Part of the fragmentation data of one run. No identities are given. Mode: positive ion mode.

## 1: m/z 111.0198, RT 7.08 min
strong: 77.9966; 79.0147; 87.0047; 88.0226; 91.0265; 97.0266; 99.0124; 100.0279; 109.0422. medium: 91.0587; 96.0071. weak: 88.9352.

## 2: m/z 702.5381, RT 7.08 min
strong: 124.1085; 177.1154; 337.1072; 415.0453; 443.9128; 573.1635; 588.9527; 609.7822; 702.5429. medium: 263.9575; 294.9138; 309.2762; 327.2084; 361.2071; 394.9871; 399.9650; 413.0188; 419.2029; 486.0050; 566.9315; 682.3440; 700.7979.

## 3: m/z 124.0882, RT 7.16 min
strong: 80.0555; 107.0585; 124.0866.

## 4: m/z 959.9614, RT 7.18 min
strong: 140.0719; 199.0898; 242.1332; 318.2059; 381.0434; 381.8354; 579.4872; 631.3786; 644.0594; 687.4167; 865.8892; 882.1511; 903.0511; 958.0231; 959.9733. medium: 227.9596; 519.8198; 552.2365; 599.9651; 772.3012; 824.5001; 917.5599.

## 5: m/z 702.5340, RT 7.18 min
strong: 495.3672; 702.5336. medium: 131.0690; 133.0864; 156.0406; 177.1128; 201.1174; 234.9335; 246.0715; 256.0371; 278.9838; 301.8918; 309.8115; 342.2543; 386.0618; 428.7980; 507.8917; 621.3782; 621.8937; 631.4586; 686.5129; 687.6722.

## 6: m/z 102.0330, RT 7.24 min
strong: 79.0183; 91.0266; 97.0295. medium: 84.9594; 88.0228.

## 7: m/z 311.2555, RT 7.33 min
strong: 101.0605; 205.0808; 226.1084; 268.7691; 281.9301; 293.2128; 295.2281; 309.2448. medium: 295.3579.

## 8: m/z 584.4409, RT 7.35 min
strong: 584.4398. medium: 89.0647; 95.0842; 122.1081; 133.1025; 149.1310; 170.0884; 186.1220; 195.9719; 249.1466; 263.1284; 273.9696; 301.2154; 320.1488; 365.1399; 423.2671; 453.8320; 486.9527; 539.4369; 554.8140; 556.7729; 568.8840.

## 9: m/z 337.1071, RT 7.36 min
strong: 337.1056. medium: 97.0660; 125.0029; 171.1428; 184.1719; 195.2075; 234.9339; 261.0527; 278.9012; 287.2696; 291.0150; 319.2818; 326.1707. weak: 217.0834; 315.7112.

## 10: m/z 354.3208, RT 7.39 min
strong: 141.1423; 167.1226; 202.8807; 313.2998; 331.3017; 333.3146; 339.3496; 352.2531. medium: 80.9438; 90.9812; 214.1352; 224.0747; 226.9466; 300.8329; 307.0782; 321.3169; 322.3083; 326.8892; 332.3136; 338.3432; 338.7370; 352.2232.

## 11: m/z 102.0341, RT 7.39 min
strong: 88.0247. medium: 79.0166; 84.9576; 90.5229; 92.4681; 99.5302.

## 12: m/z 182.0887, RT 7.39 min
strong: 123.0436; 143.0024; 159.9690; 171.0700. medium: 111.9743; 133.0247.

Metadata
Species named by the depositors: Homo sapiens
Mass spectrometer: maXis
Preparation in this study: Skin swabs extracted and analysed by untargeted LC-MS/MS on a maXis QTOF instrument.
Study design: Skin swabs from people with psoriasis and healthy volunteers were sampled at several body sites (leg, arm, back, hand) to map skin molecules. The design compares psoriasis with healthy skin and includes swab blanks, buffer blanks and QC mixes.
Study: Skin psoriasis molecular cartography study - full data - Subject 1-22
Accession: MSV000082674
